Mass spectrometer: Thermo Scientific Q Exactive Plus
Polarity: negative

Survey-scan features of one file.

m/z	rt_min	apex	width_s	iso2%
97.439	11.63	1.8e5	3	-
880.582	11.63	1.7e5	2	-
839.454	11.63	1.5e5	3	-
514.277	11.63	9.9e4	7	-
443.257	11.65	9.3e5	3	34
877.565	11.65	8.4e5	2	-
116.928	11.65	7.4e5	28	-
545.279	11.65	5.1e5	3	-
90.619	11.65	5.0e5	3	-
667.363	11.65	4.7e5	3	-
515.305	11.65	4.5e5	4	-
553.211	11.65	4.1e5	4	26
357.098	11.65	2.8e5	4	-
492.258	11.65	2.4e5	3	-
507.205	11.65	2.2e5	4	-
497.294	11.65	2.2e5	4	-
504.297	11.65	2.1e5	3	-
599.251	11.65	1.9e5	3	-
239.129	11.65	1.8e5	3	-
113.323	11.65	1.6e5	3	-
101.821	11.65	1.5e5	3	-
442.280	11.65	1.3e5	4	-
491.208	11.65	1.3e5	4	-
355.168	11.65	1.2e5	4	-
84.008	11.65	1.2e5	3	-
136.863	11.65	1.1e5	6	-
323.187	11.65	1.0e5	4	-
355.669	11.65	1.0e5	3	-
513.289	11.66	8.9e5	3	5
624.338	11.66	5.9e5	3	-
621.219	11.66	2.4e5	3	-
547.145	11.66	2.3e5	4	-
553.320	11.67	9.0e5	6	11
513.343	11.67	5.5e5	5	6
405.265	11.67	2.7e5	6	-
501.322	11.67	1.5e5	3	-
263.129	11.67	1.5e5	3	-
621.293	11.67	1.0e5	5	-
518.312	11.69	4.0e5	4	-
414.232	11.69	2.9e5	7	-
469.281	11.69	2.3e5	3	-
413.200	11.69	2.3e5	3	-
439.270	11.70	4.9e5	4	-
476.338	11.70	3.3e5	3	-
465.322	11.70	2.6e5	4	-
665.245	11.70	2.3e5	3	-
591.172	11.70	2.0e5	3	-
627.375	11.70	1.8e5	4	-
366.175	11.70	1.3e5	6	-
681.203	11.70	9.1e4	4	-
243.066	11.71	3.0e5	3	-
485.221	11.71	2.6e5	3	-
299.186	11.71	1.9e5	5	-
251.129	11.71	1.0e5	4	-
378.286	11.73	1.9e5	2	-
709.271	11.73	1.5e5	3	-
478.317	11.73	1.4e5	2	-
258.916	11.73	9.1e4	6	-
755.298	11.74	8.6e5	2	11
146.939	11.74	5.8e5	7	-
497.349	11.74	3.6e5	4	-
399.221	11.74	2.1e5	3	-
395.244	11.74	1.8e5	3	-
753.319	11.74	1.5e5	3	-
635.198	11.74	1.5e5	4	-
185.950	11.74	1.0e5	6	-
207.919	11.74	9.9e4	6	-
934.949	11.74	9.8e4	2	-
101.981	11.74	2.2e5	8	-
799.326	11.75	7.6e5	3	12
463.306	11.75	2.5e5	4	-
514.293	11.75	1.7e5	5	-
343.119	11.75	1.5e5	3	-
525.253	11.75	1.1e5	5	-
641.261	11.75	9.3e4	5	-
843.377	11.76	6.5e5	3	-
495.332	11.76	4.9e5	2	-
679.223	11.76	1.5e5	3	-
797.346	11.76	1.5e5	2	-
649.395	11.76	1.4e5	4	-
541.240	11.76	1.1e5	6	-
729.277	11.76	1.1e5	2	-
221.082	11.76	1.0e5	4	-
435.310	11.76	1.0e5	2	-
515.268	11.77	5.1e5	2	-
841.631	11.77	4.7e5	3	-
289.070	11.77	3.7e5	3	-
341.197	11.77	3.4e5	2	-
342.174	11.77	2.8e5	2	-
97.439	11.77	2.8e5	6	-
548.371	11.77	2.7e5	2	-
565.283	11.77	2.3e5	3	-
378.046	11.77	1.7e5	2	-
512.263	11.77	1.5e5	4	-
841.397	11.77	1.3e5	2	-
84.008	11.77	1.3e5	4	-
411.239	11.77	1.2e5	14	-
507.296	11.77	1.1e5	12	-
495.296	11.77	1.0e5	5	-
955.527	11.77	1.0e5	3	-
603.281	11.77	9.4e4	6	-
529.284	11.78	7.8e5	3	-
505.189	11.78	6.8e5	3	-
490.243	11.78	5.2e5	3	-
887.406	11.78	4.7e5	4	-
90.171	11.78	3.6e5	3	-
84.009	11.78	3.0e5	6	-
90.396	11.78	2.8e5	2	-
441.286	11.78	2.3e5	26	-
546.192	11.78	2.0e5	3	-
101.317	11.78	1.9e5	3	-
406.129	11.78	1.8e5	3	-
112.819	11.78	1.7e5	4	-
723.250	11.78	1.7e5	3	-
865.504	11.78	1.6e5	3	-
629.224	11.78	1.6e5	3	-
911.514	11.78	1.4e5	5	-
455.265	11.78	1.2e5	14	-
371.244	11.78	1.2e5	4	-
469.317	11.78	1.2e5	3	-
392.229	11.78	1.1e5	5	-
92.616	11.78	9.8e4	3	-
571.330	11.78	9.3e4	4	-
317.012	11.79	8.7e5	3	-
427.215	11.79	6.0e5	4	-
329.233	11.79	4.1e5	6	-
931.435	11.79	4.0e5	3	-
413.164	11.79	1.1e5	3	-
390.213	11.79	9.3e4	5	-
505.328	11.81	9.3e5	2	7
551.195	11.81	5.1e5	4	29
975.445	11.81	4.3e5	3	20
537.325	11.81	3.6e5	5	74
540.275	11.81	1.9e5	2	-
556.330	11.81	1.7e5	2	-
583.294	11.81	1.6e5	5	-
357.265	11.81	1.4e5	5	-
525.345	11.81	1.2e5	5	-
463.271	11.81	1.1e5	24	-
767.299	11.81	1.0e5	3	-
987.555	11.82	3.6e5	3	18
941.547	11.82	3.1e5	3	-
1019.473	11.82	2.9e5	3	19
809.544	11.82	2.5e5	3	-
490.353	11.82	2.4e5	2	-
285.207	11.82	1.5e5	4	-
393.195	11.82	1.3e5	4	-
253.145	11.82	1.1e5	4	-
241.145	11.82	9.0e4	6	-
821.420	11.84	5.2e5	3	16
570.343	11.84	2.8e5	3	-
1063.501	11.84	2.1e5	4	-
1107.508	11.84	2.1e5	4	16
462.322	11.84	1.8e5	2	-
347.187	11.84	9.7e4	2	-
155.874	11.84	9.5e4	11	-
569.315	11.84	9.0e4	4	-
327.218	11.85	5.0e5	7	-
315.064	11.85	4.8e5	3	-
1151.535	11.85	1.5e5	4	17
483.333	11.85	1.5e5	3	-
400.080	11.85	9.7e4	3	-
549.344	11.86	3.5e5	3	-
503.338	11.86	3.1e5	3	-
395.190	11.86	3.1e5	3	-
463.307	11.86	1.9e5	3	-
661.359	11.86	1.8e5	2	-
1195.562	11.86	1.0e5	4	-
464.219	11.87	2.8e5	4	-
556.331	11.87	2.7e5	3	-
313.072	11.87	2.4e5	2	-
496.336	11.87	2.0e5	3	-
481.238	11.87	1.9e5	2	-
102.949	11.87	1.2e5	23	-
349.202	11.87	1.1e5	3	-
187.134	11.87	9.0e4	2	-
535.274	11.87	8.9e4	3	-
423.275	11.88	2.4e5	3	-
370.087	11.88	1.3e5	3	-
418.214	11.88	1.2e5	4	-
554.348	11.88	1.1e5	3	-
513.289	11.89	6.7e5	3	-
408.297	11.89	5.8e5	2	-
599.251	11.89	1.5e5	2	-
452.323	11.90	4.0e5	2	-
290.198	11.90	1.4e5	7	-
124.002	11.90	1.3e5	6	-
325.202	11.90	1.2e5	10	-
449.201	11.90	1.1e5	3	-
84.991	11.90	1.1e5	7	-
473.109	11.90	9.6e4	3	-
301.120	11.90	9.5e4	2	-
553.320	11.91	3.9e5	4	-
101.981	11.91	3.4e5	7	-
399.185	11.91	1.7e5	3	-
627.246	11.91	1.5e5	2	-
327.266	11.91	1.4e5	3	-
821.420	11.92	3.0e5	3	-
331.249	11.92	1.4e5	2	-
435.287	11.92	1.1e5	2	104
